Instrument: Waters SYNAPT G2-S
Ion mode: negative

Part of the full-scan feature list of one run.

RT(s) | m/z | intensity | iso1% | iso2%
673 | 485.173 | 1.6e2 | - | -
673 | 260.014 | 1.3e2 | - | -
673 | 351.021 | 1.3e2 | - | -
676 | 196.912 | 2.2e2 | - | -
676 | 238.978 | 2.2e2 | - | -
676 | 310.036 | 1.7e2 | - | -
676 | 287.116 | 1.7e2 | - | -
676 | 379.079 | 1.7e2 | - | -
676 | 209.018 | 1.6e2 | - | -
676 | 395.032 | 1.4e2 | - | -
676 | 333.086 | 1.3e2 | - | -
679 | 839.183 | 3.9e2 | - | -
679 | 788.679 | 2.4e2 | - | -
679 | 299.039 | 1.6e2 | - | -
679 | 269.040 | 1.6e2 | - | -
679 | 460.988 | 1.5e2 | - | -
679 | 209.964 | 1.4e2 | - | -
682 | 923.310 | 3.0e2 | - | -
682 | 323.048 | 2.5e2 | - | -
682 | 185.970 | 2.5e2 | - | -
682 | 222.926 | 2.1e2 | - | -
682 | 327.136 | 1.9e2 | - | -
682 | 151.980 | 1.9e2 | - | -
682 | 200.890 | 1.6e2 | - | -
682 | 571.142 | 1.3e2 | - | -
685 | 822.281 | 3.7e2 | - | -
685 | 381.055 | 2.3e2 | - | -
685 | 208.910 | 2.2e2 | - | -
685 | 817.213 | 2.2e2 | - | -
685 | 133.998 | 2.0e2 | - | -
685 | 281.073 | 1.9e2 | - | -
685 | 474.114 | 1.8e2 | - | -
685 | 489.123 | 1.8e2 | - | -
685 | 251.074 | 1.6e2 | - | -
685 | 379.041 | 1.6e2 | - | -
685 | 267.027 | 1.5e2 | - | -
685 | 287.045 | 1.4e2 | - | -
688 | 428.997 | 2.1e2 | - | -
688 | 118.923 | 2.0e2 | - | -
688 | 251.003 | 1.8e2 | - | -
